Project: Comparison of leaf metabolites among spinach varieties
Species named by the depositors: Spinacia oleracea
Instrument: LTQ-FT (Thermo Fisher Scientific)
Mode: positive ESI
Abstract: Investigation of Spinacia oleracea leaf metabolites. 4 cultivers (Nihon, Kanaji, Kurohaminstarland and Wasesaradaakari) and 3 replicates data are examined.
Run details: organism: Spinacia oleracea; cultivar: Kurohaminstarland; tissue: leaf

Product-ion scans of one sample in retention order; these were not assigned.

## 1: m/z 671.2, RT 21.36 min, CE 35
**tall (50-100%)** 347.1
**short (0-15%)** 332.1	509.0

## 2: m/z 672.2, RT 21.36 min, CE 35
**tall (50-100%)** 347.1	348.1
**short (0-15%)** 332.0	333.1	389.2	509.2	510.1	654.2

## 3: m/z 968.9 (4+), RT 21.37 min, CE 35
**tall (50-100%)** 936.5	940.9	950.9	953.6	955.9	1237.4	1243.6	1248.3
**medium (15-50%)** 904.2	908.4	928.4	931.7	932.5	937.2	944.6	951.9	1167.9	1209.6	1210.7	1241.0	1242.6	1254.2

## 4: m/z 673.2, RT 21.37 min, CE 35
**tall (50-100%)** 347.1	348.1	349.2
**short (0-15%)** 332.1	333.1	334.1	389.2	390.1	493.0	510.0	511.0

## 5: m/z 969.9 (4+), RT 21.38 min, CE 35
**tall (50-100%)** 937.1	951.7	953.9	1248.5	1249.2	1254.7
**medium (15-50%)** 908.8	928.6	932.5	933.4	941.6	949.5	956.2	956.8	1162.4	1178.7	1199.4	1211.1	1238.2	1239.2	1243.2	1244.2

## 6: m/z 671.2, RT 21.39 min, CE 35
**tall (50-100%)** 347.1
**short (0-15%)** 332.1	508.9

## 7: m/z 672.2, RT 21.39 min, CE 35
**tall (50-100%)** 347.1	348.2
**short (0-15%)** 332.1	333.2	492.2	496.3	508.9	510.1

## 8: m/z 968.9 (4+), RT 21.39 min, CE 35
**tall (50-100%)** 908.4	936.4	937.3	953.4	1243.1	1248.5
**medium (15-50%)** 903.7	909.5	919.4	932.6	949.5	950.6	951.4	955.9	1165.8	1208.3	1214.6	1234.8	1237.7	1253.4	1254.2	1259.8

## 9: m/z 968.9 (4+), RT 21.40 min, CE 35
**tall (50-100%)** 928.0	948.9	951.1	953.2	1237.0	1247.9	1254.1
**medium (15-50%)** 896.1	908.2	913.7	932.3	938.5	940.1	941.1	943.0	1167.7	1230.8	1240.3	1242.6	1243.3	1246.9	1259.7

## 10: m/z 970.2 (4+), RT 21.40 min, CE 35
**tall (50-100%)** 937.5	954.0	956.4	1244.3	1248.7
**medium (15-50%)** 908.8	929.0	933.0	936.7	940.6	945.3	949.7	951.6	952.2	1168.6	1208.8	1237.5	1238.4	1243.5	1249.6	1254.5	1260.0

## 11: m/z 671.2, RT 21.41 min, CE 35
**tall (50-100%)** 347.1
**short (0-15%)** 332.1	509.0

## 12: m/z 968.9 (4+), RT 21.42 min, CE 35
**tall (50-100%)** 908.5	936.6	949.2	953.3	1243.1
**medium (15-50%)** 904.8	931.5	932.4	937.2	940.3	941.2	944.8	947.6	951.1	954.0	1208.2	1210.7	1238.0	1248.9	1249.7	1253.8	1254.6

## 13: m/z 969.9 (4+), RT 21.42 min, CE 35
**tall (50-100%)** 933.3	936.8	949.5	952.0	954.0	956.4	1231.9	1243.8	1254.7
**medium (15-50%)** 928.0	932.1	937.6	941.0	942.9	945.5	1116.6	1168.3	1176.4	1208.6	1211.3	1248.5	1249.2

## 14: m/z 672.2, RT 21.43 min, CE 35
**tall (50-100%)** 347.1	348.2
**short (0-15%)** 332.1	333.1	492.0	495.5	496.2	509.0	510.0

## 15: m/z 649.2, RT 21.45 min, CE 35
**tall (50-100%)** 207.2	472.9	502.3	631.3
**medium (15-50%)** 224.9	249.2	357.8	437.0	467.1	520.2	548.9	558.9	583.0	633.9	634.8	637.6	638.4
**short (0-15%)** 483.4	532.3	539.2	549.8	568.9

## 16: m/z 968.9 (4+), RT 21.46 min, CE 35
**tall (50-100%)** 908.2	932.3	936.4	953.6	1231.2	1243.0	1243.7	1248.7
**medium (15-50%)** 927.8	933.5	940.3	949.1	951.7	952.8	956.0	1166.7	1210.5	1235.2	1237.1	1237.7	1252.9	1253.9

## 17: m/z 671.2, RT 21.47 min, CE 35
**tall (50-100%)** 347.1
**short (0-15%)** 332.2	495.2	508.9

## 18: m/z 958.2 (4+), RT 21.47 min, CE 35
**tall (50-100%)** 917.6	929.8	938.5	942.8	1229.2	1234.1
**medium (15-50%)** 910.1	922.2	926.5	930.6	933.9	940.9	945.1	1154.0	1185.2	1191.0	1199.9	1220.0	1223.3	1226.5	1228.1	1240.3

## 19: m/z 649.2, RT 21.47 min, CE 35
**tall (50-100%)** 207.0	225.1	473.0	631.0	637.6
**medium (15-50%)** 454.9	520.1	583.2	598.9	604.4	605.4
**short (0-15%)** 212.6	247.1	248.9	267.3	452.2	485.1	487.1	524.8	573.4	589.2	590.3

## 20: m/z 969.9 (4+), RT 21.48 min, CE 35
**tall (50-100%)** 951.9	953.7	1248.7
**medium (15-50%)** 908.5	928.2	932.8	937.1	940.6	949.2	956.5	1116.2	1178.7	1210.6	1211.4	1225.5	1228.1	1237.6	1243.2	1243.9	1249.4	1254.3	1255.1

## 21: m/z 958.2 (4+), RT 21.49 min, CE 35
**tall (50-100%)** 1223.0	1228.8	1234.2	1239.6
**medium (15-50%)** 893.2	897.7	900.4	905.0	908.7	922.3	923.5	926.1	929.6	930.2	938.5	942.4	943.1	945.0	1164.4	1185.2	1217.7	1245.0

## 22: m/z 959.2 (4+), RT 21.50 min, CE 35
**tall (50-100%)** 898.0	921.7	942.9	1223.5	1234.5	1240.2
**medium (15-50%)** 894.6	903.5	922.9	926.2	927.0	929.9	930.7	934.5	940.9	943.6	945.6	1102.1	1191.3	1228.7	1229.8	1235.2

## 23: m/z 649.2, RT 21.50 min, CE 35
**tall (50-100%)** 207.1	225.2	567.7	631.1
**medium (15-50%)** 231.3	235.3	263.1	383.0	385.4	459.0	472.5	549.1	562.8	573.2	580.6	614.6	631.7	638.2	640.0
**short (0-15%)** 387.8	473.3	492.8

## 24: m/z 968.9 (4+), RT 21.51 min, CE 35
**tall (50-100%)** 908.2	951.1	953.4	1243.4	1248.6
**medium (15-50%)** 928.3	932.2	933.0	936.6	941.1	945.2	949.5	956.2	1188.9	1195.1	1208.3	1210.8	1237.1	1241.1	1247.8	1253.8	1254.7

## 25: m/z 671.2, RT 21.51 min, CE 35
**tall (50-100%)** 347.1
**short (0-15%)** 332.2	495.1	509.0

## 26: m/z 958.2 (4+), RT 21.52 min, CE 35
**tall (50-100%)** 897.9	925.9	942.7	944.9	1228.2	1229.1	1234.2	1239.2	1240.3
**medium (15-50%)** 907.9	913.7	917.9	919.0	921.6	929.0	933.7	938.3	1101.9	1152.2	1222.5	1223.4	1245.3

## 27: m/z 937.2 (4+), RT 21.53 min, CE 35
**tall (50-100%)** 900.4	908.8	921.3	1168.3	1200.7	1211.5
**medium (15-50%)** 873.2	904.0	904.8	919.1	922.2	1074.1	1123.9	1135.9	1152.5	1155.2	1162.1	1171.4	1197.9	1205.7	1216.4	1217.3

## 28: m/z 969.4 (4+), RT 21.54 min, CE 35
**tall (50-100%)** 953.5	1243.3
**medium (15-50%)** 908.3	925.4	927.8	929.3	932.0	936.7	940.2	941.2	956.0	1115.9	1168.1	1169.8	1210.4	1211.1	1213.7	1228.8	1231.4	1237.3	1247.9	1248.7

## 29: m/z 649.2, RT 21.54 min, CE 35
**tall (50-100%)** 472.3	484.1	533.4	570.6	583.7	605.3	622.5	628.2	631.2
**medium (15-50%)** 207.2	224.9	301.4	326.2	333.5	347.0	373.5	405.2	431.1	473.1	524.5	587.2	623.7

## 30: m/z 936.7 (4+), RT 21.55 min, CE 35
**tall (50-100%)** 1200.3
**medium (15-50%)** 879.4	886.1	892.0	899.7	900.7	901.8	904.0	904.9	908.5	909.4	912.9	921.4	923.7	1116.5	1129.3	1141.3	1171.1	1194.4	1197.9	1211.2	1217.0

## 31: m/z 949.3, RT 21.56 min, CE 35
**tall (50-100%)** 853.8	887.7	905.1	925.1
**medium (15-50%)** 330.2	389.1	401.4	589.3	600.3	617.6	642.3	697.5	777.4	812.1	907.1	908.6	917.3	931.5	933.5
**short (0-15%)** 627.2	767.5	799.7

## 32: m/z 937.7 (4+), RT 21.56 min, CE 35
**tall (50-100%)** 1200.8	1206.1	1211.8
**medium (15-50%)** 872.2	879.0	881.2	901.0	904.4	905.2	908.3	909.2	913.6	921.9	924.3	1133.6	1152.4	1166.0	1168.5	1194.7	1198.4	1211.1	1217.1

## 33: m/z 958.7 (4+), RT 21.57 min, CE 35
**tall (50-100%)** 897.6	917.6	925.8	943.0	1228.2	1229.1	1233.9	1234.6	1239.9
**medium (15-50%)** 921.2	922.0	929.3	930.2	938.1	940.8	942.3	1158.1	1163.9	1210.1	1222.3	1222.9	1239.1

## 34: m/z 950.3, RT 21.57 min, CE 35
**tall (50-100%)** 906.4	913.8	920.8	924.7	931.8	932.4	933.5	937.6	938.7
**medium (15-50%)** 356.9	617.3	823.0	855.8	869.4	871.0	884.5	908.8	917.3	923.2	926.1	927.3	929.9

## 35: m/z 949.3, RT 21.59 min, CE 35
**tall (50-100%)** 440.1	479.2	714.0	716.7	842.8	920.2	930.5	931.4
**medium (15-50%)** 309.2	389.4	481.6	510.8	654.0	661.6	723.7	740.7	745.0	787.2	859.5	878.6	915.7
**short (0-15%)** 576.0

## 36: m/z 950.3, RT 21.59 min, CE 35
**tall (50-100%)** 845.7	901.5	905.1	910.5	912.5	933.6	934.6	935.4	936.8
**medium (15-50%)** 371.1	479.6	508.7	684.3	723.4	875.9	883.8	885.3	902.1	918.6	927.6	928.7	932.1

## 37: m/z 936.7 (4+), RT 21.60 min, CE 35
**tall (50-100%)** 905.0	908.2	909.0	1200.6	1211.2
**medium (15-50%)** 897.4	903.9	921.2	924.0	1110.6	1129.0	1133.0	1141.1	1167.1	1168.1	1170.9	1188.7	1194.5	1197.9	1199.8	1206.0	1216.4

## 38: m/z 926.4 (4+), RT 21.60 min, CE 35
**tall (50-100%)** 889.9	1191.2	1197.0
**medium (15-50%)** 865.4	875.2	893.3	897.0	897.8	898.5	901.6	910.7	1100.6	1118.6	1124.1	1148.6	1164.6	1167.4	1179.8	1183.9	1186.1	1192.3	1202.7

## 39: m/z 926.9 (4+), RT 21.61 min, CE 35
**tall (50-100%)** 898.5	910.9	1186.3	1197.5	1203.0
**medium (15-50%)** 875.8	877.0	890.5	893.2	894.5	905.4	913.3	1138.1	1148.7	1151.1	1154.4	1168.2	1180.9	1183.9	1187.1	1191.5	1198.2

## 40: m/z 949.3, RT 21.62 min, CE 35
**tall (50-100%)** 389.2	479.1	480.3	550.4	648.7	773.8	787.1	888.0	917.5	921.6
**medium (15-50%)** 308.9	390.6	413.0	587.1	688.2	768.5	828.4	839.6	920.4	927.3	931.2	937.4

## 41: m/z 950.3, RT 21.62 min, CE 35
**tall (50-100%)** 890.4	896.0	905.4	910.5	925.5	929.4	931.6	932.2
**medium (15-50%)** 402.6	469.5	475.3	642.8	698.0	699.1	702.4	730.0	731.6	751.6	918.0	935.0
**short (0-15%)** 856.3	919.9

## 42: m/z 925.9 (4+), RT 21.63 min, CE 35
**tall (50-100%)** 898.1	1185.9	1196.8
**medium (15-50%)** 872.8	876.5	889.6	894.5	901.9	904.8	908.6	910.6	1109.8	1115.2	1148.2	1153.9	1157.1	1177.1	1183.4	1186.9	1191.2	1197.6	1202.2

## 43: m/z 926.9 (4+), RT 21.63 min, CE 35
**tall (50-100%)** 889.9	898.2	1186.5	1197.8
**medium (15-50%)** 862.1	891.3	894.6	902.1	908.4	911.0	1142.2	1147.9	1148.9	1153.4	1154.3	1157.3	1174.1	1177.9	1181.9	1191.6	1197.0	1203.2

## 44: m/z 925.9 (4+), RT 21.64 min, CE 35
**tall (50-100%)** 889.4	897.6	1185.7	1196.7
**medium (15-50%)** 884.6	891.0	900.8	908.1	910.4	1019.3	1084.3	1117.9	1137.5	1153.1	1153.7	1156.1	1158.2	1168.0	1173.3	1183.1	1191.0	1202.2

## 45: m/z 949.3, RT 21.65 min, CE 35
**tall (50-100%)** 309.1	393.5	763.8	933.2
**medium (15-50%)** 479.0	600.3	708.6	905.1	913.2
**short (0-15%)** 335.3	617.4	637.6	723.4	740.8	861.1	915.5

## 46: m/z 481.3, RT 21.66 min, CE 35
**tall (50-100%)** 371.3	445.1
**medium (15-50%)** 303.2	427.2	463.2

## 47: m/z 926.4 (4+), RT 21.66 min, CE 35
**tall (50-100%)** 1197.1
**medium (15-50%)** 868.3	889.2	890.4	893.7	897.5	898.2	901.3	902.0	908.0	911.0	1127.2	1141.6	1153.5	1173.6	1180.2	1183.5	1186.0	1186.7	1191.1	1192.2	1202.2

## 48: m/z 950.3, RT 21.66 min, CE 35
**tall (50-100%)** 866.5	875.8	909.3
**medium (15-50%)** 337.4	417.1	478.7	643.0	720.9	742.3	787.2	788.1	874.2	910.1	918.2	922.1	931.7
**short (0-15%)** 330.2	358.6	391.5	577.9

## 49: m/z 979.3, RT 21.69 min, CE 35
**tall (50-100%)** 909.2	942.1	962.6	967.0
**medium (15-50%)** 389.1	524.0	947.0	960.4	963.2
**short (0-15%)** 471.3	613.2	816.1	959.0	961.3

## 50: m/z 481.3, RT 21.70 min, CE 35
**tall (50-100%)** 371.2	445.1
**medium (15-50%)** 303.2	463.2
**short (0-15%)** 427.2

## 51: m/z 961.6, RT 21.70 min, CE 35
**tall (50-100%)** 639.5	828.4
**medium (15-50%)** 556.3	590.3	749.4	917.2

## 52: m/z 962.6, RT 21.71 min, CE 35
**tall (50-100%)** 913.9	933.9
**medium (15-50%)** 494.3	700.5	766.3	767.4	860.2	932.0
**short (0-15%)** 340.3	353.9	503.0	636.6	829.9	930.3

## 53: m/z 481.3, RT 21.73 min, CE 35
**tall (50-100%)** 371.2	445.2
**medium (15-50%)** 427.3	463.2
**short (0-15%)** 303.1

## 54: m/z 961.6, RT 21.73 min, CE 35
**tall (50-100%)** 767.4	942.1	943.1
**medium (15-50%)** 369.0	481.4	749.3	766.1	929.6
**short (0-15%)** 840.3

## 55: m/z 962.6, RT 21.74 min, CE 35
**tall (50-100%)** 482.5	892.9	893.9
**medium (15-50%)** 580.5	628.6	636.3	637.4	642.5	714.5	721.4	775.2	877.5
**short (0-15%)** 312.2	616.1	657.4	695.1	789.2	897.7	944.7

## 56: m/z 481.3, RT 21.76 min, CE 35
**tall (50-100%)** 371.2	445.2
**medium (15-50%)** 303.2	427.1	463.3

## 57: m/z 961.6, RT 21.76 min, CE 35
**tall (50-100%)** 911.9
**medium (15-50%)** 415.1	452.2	558.2	713.6	767.1	846.4	910.5
**short (0-15%)** 347.5	591.3

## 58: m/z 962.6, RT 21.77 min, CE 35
**tall (50-100%)** 380.3	473.2	680.4	822.2	930.4
**medium (15-50%)** 320.4	348.2	370.3	474.2	945.3

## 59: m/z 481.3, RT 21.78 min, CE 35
**tall (50-100%)** 371.2	445.2
**medium (15-50%)** 303.3	427.2	463.2

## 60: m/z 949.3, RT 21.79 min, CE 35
**tall (50-100%)** 641.0	652.0	769.2	787.3	931.5

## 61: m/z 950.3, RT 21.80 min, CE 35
**tall (50-100%)** 859.5
**medium (15-50%)** 303.5	372.0	587.3	605.3	635.4	699.7	835.1	841.6	868.2	895.5	918.5
**short (0-15%)** 636.4	641.8	645.4	821.3	863.2	875.0	896.4

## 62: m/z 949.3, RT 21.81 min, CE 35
**tall (50-100%)** 339.2	575.4	739.9	758.2	904.4
**medium (15-50%)** 364.8	747.2

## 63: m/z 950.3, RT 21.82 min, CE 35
**tall (50-100%)** 803.7	811.4	859.2	921.3
**medium (15-50%)** 304.2	479.1	480.3	633.2	645.1	661.6	770.1	874.2	900.1	918.0	932.4
**short (0-15%)** 329.6	389.2	586.4	805.3	817.8	893.4	906.1
